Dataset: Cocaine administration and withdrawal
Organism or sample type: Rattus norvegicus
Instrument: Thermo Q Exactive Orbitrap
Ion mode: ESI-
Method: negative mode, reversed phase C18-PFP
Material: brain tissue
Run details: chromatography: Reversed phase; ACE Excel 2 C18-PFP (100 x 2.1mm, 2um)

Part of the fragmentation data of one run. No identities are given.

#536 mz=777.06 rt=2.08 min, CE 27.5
(257.99, 100.00) (518.20, 4.74)

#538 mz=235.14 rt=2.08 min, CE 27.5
(73.94, 11.21) (159.96, 100.00) (160.99, 10.81) (190.98, 62.40) (192.01, 6.72) (220.15, 3.89)

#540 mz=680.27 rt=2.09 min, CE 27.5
(194.10, 20.26) (221.08, 17.77) (338.10, 8.06) (340.96, 5.32) (383.00, 19.43) (397.06, 5.17) (407.12, 34.25) (408.08, 4.85) (409.23, 4.03) (425.26, 3.55) (485.11, 100.00) (486.23, 16.48) (662.12, 3.52) (662.92, 2.86)

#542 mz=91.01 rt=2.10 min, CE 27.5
(58.98, 7.88) (70.89, 5.55) (89.01, 3.37) (90.92, 100.00)

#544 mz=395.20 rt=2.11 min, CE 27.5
(233.06, 100.00)

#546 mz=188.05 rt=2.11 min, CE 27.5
(144.13, 100.00)

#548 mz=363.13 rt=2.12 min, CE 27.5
(205.09, 2.72) (207.15, 2.37) (222.04, 9.86) (237.02, 100.00) (238.12, 11.98) (268.12, 4.93) (280.94, 4.61) (283.08, 12.66)

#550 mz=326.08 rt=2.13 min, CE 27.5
(160.96, 3.04) (164.06, 15.64) (236.08, 100.00) (266.01, 5.82) (278.00, 53.03) (308.04, 4.49)

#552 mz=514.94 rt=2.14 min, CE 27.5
(164.06, 5.44) (187.99, 100.00) (236.09, 12.71) (278.13, 5.00) (326.10, 77.78) (416.16, 2.87)

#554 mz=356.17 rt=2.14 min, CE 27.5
(194.04, 100.00)

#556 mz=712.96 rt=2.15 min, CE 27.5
(356.08, 100.00)

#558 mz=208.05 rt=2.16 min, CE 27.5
(119.00, 3.93) (120.01, 18.62) (121.03, 10.19) (145.00, 4.67) (146.01, 7.42) (164.07, 100.00) (189.02, 2.63) (190.11, 6.87)
